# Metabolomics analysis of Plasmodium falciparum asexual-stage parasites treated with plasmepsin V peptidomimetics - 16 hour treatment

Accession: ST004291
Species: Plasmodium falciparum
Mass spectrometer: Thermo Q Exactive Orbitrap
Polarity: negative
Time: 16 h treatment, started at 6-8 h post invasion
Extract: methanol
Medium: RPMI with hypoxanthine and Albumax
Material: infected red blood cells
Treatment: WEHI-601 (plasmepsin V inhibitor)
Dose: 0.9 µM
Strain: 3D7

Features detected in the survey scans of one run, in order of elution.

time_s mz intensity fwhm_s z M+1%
534 802.743 2.4e5 116 - -
534 599.834 5.5e4 11 - -
535 1003.671 1.0e5 21 - -
535 377.983 9.6e4 5 - -
535 228.969 7.9e4 16 - -
535 724.774 7.5e4 8 - -
535 683.774 5.3e4 10 - -
535 144.987 5.0e4 7 - -
536 381.107 1.2e5 18 - -
536 707.772 1.2e5 68 - -
536 833.744 1.1e5 10 - -
536 736.799 9.1e4 10 - -
536 122.984 7.2e4 9 - -
536 91.639 6.9e4 8 - -
536 122.000 6.4e4 7 - -
536 274.926 5.4e4 11 - -
537 102.990 1.0e5 21 - -
537 732.431 7.4e4 5 - -
538 878.212 7.1e4 7 - -
539 343.073 1.3e5 18 - -
539 780.763 1.2e5 16 - -
539 886.728 9.2e4 20 - -
539 817.401 6.4e4 13 - -
539 931.193 5.8e4 9 - -
539 403.089 5.6e4 13 - -
540 674.799 1.3e5 14 - -
540 171.033 8.7e4 6 - -
540 898.711 6.1e4 8 - -
541 312.011 1.2e5 110 - -
541 110.976 5.6e4 10 - -
541 548.826 4.9e4 5 - -
542 767.417 1.7e5 52 - -
542 866.720 1.1e5 28 - -
542 122.979 7.8e4 7 - -
542 661.452 7.4e4 13 - -
542 557.294 7.1e4 6 - -
542 228.894 7.0e4 14 - -
543 1098.656 1.4e5 127 - -
543 495.841 8.1e4 11 - -
543 686.780 7.0e4 6 - -
543 1071.981 6.2e4 9 - -
543 524.868 4.6e4 8 - -
543 1085.308 4.5e4 11 - -
544 231.044 7.0e4 10 - -
544 134.047 1.3e5 14 - -
544 719.264 1.2e5 18 2 69
544 188.973 1.1e5 10 - -
544 228.976 7.2e4 16 - -
544 91.639 6.5e4 7 - -
544 716.130 4.8e4 11 - -
545 666.281 1.3e5 44 - -
545 853.758 7.2e4 8 - -
545 164.002 5.3e4 8 - -
546 838.059 1.3e5 14 - -
546 855.728 1.0e5 22 - -
546 864.732 7.3e4 10 - -
546 1116.641 5.9e4 31 - -
546 906.739 4.9e4 20 - -
547 116.929 2.4e5 140 - -
547 792.245 9.9e4 20 - -
547 224.166 8.9e4 52 - -
547 122.977 8.9e4 6 - -
547 122.975 5.4e4 4 - -
547 185.112 4.7e4 25 - -
548 89.024 1.0e5 8 - -
548 826.732 8.1e4 30 - -
548 100.992 6.8e4 5 - -
548 878.711 5.3e4 16 - -
548 294.938 5.1e4 9 - -
549 1015.674 6.3e4 11 - -
549 272.019 5.9e4 10 - -
549 838.394 4.8e4 21 - -
549 220.147 4.6e4 10 - -
550 800.774 6.9e4 6 - -
550 727.782 6.3e4 20 - -
550 655.290 6.2e4 23 - -
550 273.925 6.0e4 8 - -
550 710.118 6.0e4 9 - -
550 188.967 5.3e4 9 - -
550 919.702 5.2e4 9 - -
551 972.684 5.0e4 22 - -
551 909.714 4.4e4 10 - -
552 239.140 7.0e4 10 - -
552 898.210 5.5e4 9 - -
552 171.066 5.2e4 10 - -
552 193.123 5.2e4 31 - -
553 730.785 8.1e4 18 - -
553 557.843 6.9e4 14 - -
553 96.970 6.1e4 5 - -
553 1120.635 4.7e4 17 - -
554 895.370 1.5e5 6 - -
554 228.908 9.8e4 14 - -
554 769.772 9.7e4 5 - -
554 860.385 9.2e4 5 - -
554 122.958 8.8e4 8 - -
554 100.978 8.8e4 13 - -
554 91.639 7.3e4 12 - -
554 188.962 5.8e4 8 - -
554 641.825 5.4e4 23 - -
554 754.419 5.4e4 14 - -
554 115.076 5.4e4 13 - -
555 301.141 1.5e5 15 - -
555 803.071 5.2e4 10 - -
555 782.079 4.8e4 7 - -
555 783.463 4.6e4 14 - -
556 749.764 1.1e5 17 - -
556 686.280 1.1e5 8 - -
557 652.815 7.8e4 8 - -
557 228.970 5.5e4 24 - -
557 682.127 4.5e4 10 - -
558 371.219 5.2e4 11 - -
558 838.395 5.0e4 8 - -
559 122.977 7.4e4 22 - -
559 122.000 6.7e4 6 - -
559 284.268 6.4e4 4 - -
559 100.993 6.2e4 13 - -
560 228.913 6.0e4 12 - -
560 732.429 4.7e4 8 - -
561 289.141 1.1e5 12 - -
561 739.763 8.4e4 8 - -
561 875.683 4.4e4 7 - -
562 188.969 7.2e4 20 - -
562 1001.335 6.5e4 21 - -
562 966.015 6.1e4 9 - -
562 267.066 4.9e4 16 - -
562 143.035 4.6e4 12 - -
562 792.743 4.4e4 14 - -
563 845.731 6.0e4 17 - -
563 599.834 5.9e4 8 - -
564 100.979 8.7e4 22 - -
564 580.315 7.3e4 14 - -
564 772.749 6.7e4 7 - -
564 325.904 5.5e4 10 - -
564 917.727 4.9e4 16 - -
564 783.466 4.4e4 9 - -
565 886.729 9.0e4 14 - -
566 1089.638 6.5e4 33 - -
566 1109.635 5.0e4 12 - -
567 928.718 5.8e4 12 - -
567 716.131 4.6e4 16 - -
568 898.212 6.8e4 10 - -
568 188.916 6.8e4 13 - -
568 91.639 6.1e4 16 - -
568 580.814 6.1e4 10 - -
568 100.997 6.1e4 14 - -
568 932.694 4.9e4 8 - -
568 817.401 4.7e4 8 - -
569 1037.656 5.3e4 17 - -
570 860.049 1.2e5 105 - -
570 984.175 4.9e4 7 - -
570 724.777 4.7e4 15 - -
570 842.765 4.6e4 8 - -
571 655.291 5.0e4 12 - -
571 524.869 4.5e4 19 - -
571 154.087 4.4e4 11 - -
572 654.156 1.3e5 86 - -
572 641.175 1.3e5 71 1 48
572 864.732 8.0e4 14 - -
572 235.170 4.5e4 39 - -
573 570.169 8.0e4 41 - -
573 855.728 6.6e4 4 - -
574 683.774 6.2e4 6 - -
575 614.158 4.8e4 8 - -
576 212.075 6.1e4 9 - -
576 547.828 5.1e4 5 - -
577 1003.671 9.0e4 12 - -
577 535.289 6.8e4 8 - -
577 90.028 6.4e4 17 - -
577 277.145 5.5e4 10 - -
577 420.877 5.5e4 6 - -
577 120.045 4.6e4 10 - -
578 377.136 1.4e5 15 1 16
578 122.978 7.1e4 7 - -
578 188.916 5.3e4 10 - -
578 100.972 4.8e4 11 - -
578 961.691 4.6e4 20 - -
579 251.071 7.4e4 10 - -
579 655.159 6.3e4 34 - -
579 150.056 6.0e4 10 - -
579 233.155 5.0e4 14 - -
579 759.311 4.6e4 7 - -
580 219.045 1.8e5 36 - -
580 481.965 6.2e4 11 - -
580 702.794 5.5e4 10 - -
581 248.054 1.8e5 18 - -
581 147.045 5.7e4 9 - -
581 633.296 5.2e4 5 - -
582 613.156 1.1e5 58 - -
582 188.954 7.5e4 7 - -
582 610.825 7.0e4 6 - -
582 371.219 6.8e4 8 - -
582 122.958 6.3e4 16 - -
582 521.957 4.9e4 8 - -
583 204.064 2.0e5 16 - -
583 168.050 7.9e4 10 - -
583 587.930 4.4e4 12 - -
584 188.910 7.8e4 6 - -
584 100.974 7.4e4 6 - -
584 122.951 6.4e4 9 - -
584 270.098 4.7e4 8 - -
